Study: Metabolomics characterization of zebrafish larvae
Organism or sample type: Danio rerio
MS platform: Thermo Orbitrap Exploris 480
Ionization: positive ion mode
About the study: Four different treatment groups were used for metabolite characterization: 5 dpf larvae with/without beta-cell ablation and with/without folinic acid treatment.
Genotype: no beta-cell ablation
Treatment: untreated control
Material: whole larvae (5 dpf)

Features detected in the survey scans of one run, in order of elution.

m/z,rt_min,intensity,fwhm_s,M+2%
322.186,1.09,1.0e5,13,-
708.513,1.11,9.0e4,36,-
85.076,1.12,5.9e5,3,-
98.071,1.12,1.3e5,2,-
99.055,1.12,8.0e4,3,-
163.133,1.14,2.3e5,31,-
175.090,1.14,1.9e5,106,-
174.128,1.24,1.7e5,157,-
774.601,1.25,3.1e5,37,15
146.064,1.25,1.8e5,44,-
761.589,1.25,1.6e5,37,-
808.579,1.25,1.5e5,45,-
786.601,1.25,1.2e5,37,-
479.345,1.25,1.0e5,36,-
779.572,1.25,9.5e4,40,-
230.140,1.25,9.3e4,45,-
836.614,1.25,8.9e4,40,-
788.667,1.25,8.8e4,22,-
823.598,1.25,8.8e4,40,-
501.860,1.25,7.9e4,15,-
199.180,1.28,2.9e5,481,-
158.096,1.29,2.5e5,72,-
89.107,1.30,1.4e5,44,-
98.071,1.33,3.8e5,3,-
85.076,1.33,2.5e5,3,-
97.040,1.34,9.9e4,70,-
118.086,1.40,5.9e5,23,-
74.096,1.42,3.4e5,56,-
136.062,1.47,7.6e5,45,-
118.086,1.47,6.6e5,3,-
85.076,1.52,4.8e5,2,-
101.071,1.52,1.9e5,4,-
103.087,1.52,1.0e5,4,-
118.086,1.53,6.7e5,20,-
268.104,1.62,3.6e5,44,-
788.667,1.62,9.4e4,10,-
186.058,1.62,8.0e4,43,-
112.051,1.63,1.6e5,42,-
152.057,1.64,5.7e5,41,-
124.087,1.64,4.9e5,3,-
85.076,1.64,3.6e5,3,-
98.071,1.64,3.5e5,3,-
252.109,1.64,2.2e5,41,-
346.332,1.64,2.1e5,42,-
778.569,1.64,2.1e5,37,-
332.331,1.64,2.1e5,16,-
822.594,1.64,1.9e5,40,-
501.359,1.64,1.5e5,37,-
852.604,1.64,1.4e5,24,-
734.537,1.64,1.4e5,19,-
720.525,1.64,1.3e5,10,-
523.372,1.64,1.3e5,10,-
330.060,1.64,1.2e5,10,-
810.599,1.64,1.1e5,34,-
662.484,1.64,1.1e5,15,-
820.585,1.64,1.1e5,59,-
346.055,1.64,1.1e5,26,-
676.500,1.64,1.0e5,40,-
274.238,1.64,1.0e5,10,-
486.354,1.64,1.0e5,5,-
896.631,1.64,9.7e4,12,-
794.563,1.64,9.6e4,36,-
690.515,1.64,9.5e4,12,-
202.180,1.64,9.4e4,40,-
508.367,1.64,9.1e4,10,-
87.736,1.64,8.8e4,10,-
306.049,1.64,8.6e4,44,-
632.474,1.64,8.5e4,44,-
545.385,1.64,8.5e4,10,-
788.655,1.64,8.4e4,16,-
747.573,1.64,8.4e4,72,-
124.087,1.70,3.6e5,5,-
98.071,1.70,3.2e5,3,-
85.076,1.74,3.4e5,3,-
111.055,1.74,8.6e4,45,-
242.981,1.75,2.2e5,5,-
289.133,1.77,8.7e4,4,-
302.128,1.78,8.4e4,4,-
663.144,1.79,7.9e5,3,15
238.026,1.79,2.8e5,6,-
448.107,1.79,2.2e5,4,-
878.180,1.79,1.6e5,3,26
220.999,1.79,1.3e5,4,-
668.099,1.79,1.2e5,4,-
141.042,1.79,9.5e4,5,-
85.076,1.80,3.7e5,3,-
491.292,1.80,1.0e5,6,-
445.368,1.80,8.7e4,4,-
446.375,1.81,1.1e5,4,-
492.324,1.81,9.7e4,5,-
483.091,1.83,1.0e5,6,-
328.215,1.83,9.7e4,4,-
135.055,1.83,8.7e4,6,-
428.364,1.84,1.2e5,5,-
365.037,1.85,7.1e5,6,7
344.226,1.85,2.9e5,4,-
330.210,1.85,2.7e5,4,-
372.242,1.85,2.4e5,5,-
182.081,1.85,1.9e5,6,-
292.285,1.85,1.9e5,5,-
250.032,1.85,1.7e5,6,-
275.258,1.85,1.7e5,5,-
355.215,1.85,1.4e5,4,-
316.194,1.85,8.9e4,4,-
400.273,1.85,8.6e4,4,-
245.048,1.85,8.3e4,9,-
444.299,1.86,6.9e5,6,-
364.342,1.86,4.0e5,9,-
347.316,1.86,3.0e5,6,-
153.048,1.86,1.9e5,6,-
233.005,1.86,1.5e5,5,-
341.178,1.86,1.3e5,4,-
301.118,1.86,1.0e5,7,-
408.369,1.87,4.4e5,8,-
287.096,1.87,4.0e5,7,-
318.054,1.87,2.8e5,6,-
407.337,1.87,2.6e5,8,-
391.342,1.87,2.2e5,8,-
421.223,1.87,2.0e5,5,-
465.250,1.87,1.4e5,7,-
394.353,1.87,1.1e5,7,-
474.309,1.87,9.1e4,6,-
327.163,1.88,1.1e5,7,-
435.368,1.88,8.0e4,8,-
548.346,1.90,7.2e5,7,6
532.352,1.90,6.2e5,8,-
511.345,1.90,5.1e5,8,-
528.372,1.90,3.7e5,8,-
294.043,1.90,2.2e5,8,-
453.278,1.91,6.7e5,6,-
592.373,1.91,5.5e5,6,-
452.395,1.91,5.1e5,8,-
576.378,1.91,3.0e5,7,-
516.357,1.91,1.1e5,8,-
458.234,1.91,1.1e5,6,-
309.054,1.91,9.5e4,8,-
560.384,1.91,9.5e4,8,-
429.319,1.91,9.3e4,8,-
860.571,1.92,3.3e5,7,25
620.405,1.92,2.6e5,6,-
431.294,1.92,1.2e5,6,-
780.615,1.92,9.1e4,6,-
362.236,1.94,7.6e5,4,-
556.442,1.94,7.1e5,6,-
496.421,1.94,6.3e5,7,-
636.399,1.94,4.7e5,6,8
540.447,1.94,4.4e5,6,-
427.262,1.94,3.9e5,5,-
388.252,1.94,3.9e5,5,-
600.469,1.94,3.5e5,5,-
680.425,1.94,3.1e5,6,-
526.320,1.94,2.7e5,5,-
420.314,1.94,2.6e5,6,-
380.189,1.94,1.8e5,6,-
344.189,1.94,1.7e5,8,-
724.452,1.94,1.7e5,4,-
664.430,1.94,1.7e5,6,-
386.236,1.94,1.6e5,4,-
812.571,1.94,1.6e5,8,-
396.184,1.94,1.4e5,5,-
438.266,1.94,1.3e5,6,-
682.541,1.94,1.3e5,9,-
378.267,1.94,1.2e5,5,-
432.218,1.94,1.0e5,6,-
311.237,1.94,9.8e4,6,-
513.288,1.94,8.7e4,5,-
447.382,1.94,8.7e4,5,-
392.283,1.94,8.3e4,6,-
752.483,1.94,8.1e4,4,-
451.363,1.94,7.9e4,7,-
348.221,1.95,7.7e5,4,-
322.205,1.95,7.7e5,5,-
360.221,1.95,7.0e5,4,-
224.092,1.95,6.4e5,6,-
364.252,1.95,5.7e5,5,-
358.205,1.95,4.8e5,4,-
350.236,1.95,4.7e5,4,-
524.305,1.95,4.4e5,3,-
384.220,1.95,4.4e5,4,-
285.081,1.95,4.0e5,3,-
412.252,1.95,3.7e5,8,-
382.205,1.95,3.5e5,4,-
434.236,1.95,3.2e5,8,-
584.474,1.95,3.0e5,5,-
270.106,1.95,2.8e5,3,-
406.262,1.95,2.6e5,8,-
390.268,1.95,2.6e5,9,-
394.168,1.95,2.6e5,5,-
354.173,1.95,2.5e5,13,-
332.331,1.95,1.9e5,4,-
663.455,1.95,1.8e5,9,-
434.294,1.95,1.8e5,4,-
644.495,1.95,1.7e5,4,-
708.457,1.95,1.7e5,5,-
420.278,1.95,1.6e5,5,-
337.143,1.95,1.6e5,15,-
430.262,1.95,1.6e5,7,-
418.299,1.95,1.6e5,6,-
628.500,1.95,1.6e5,5,-
368.153,1.95,1.4e5,6,-
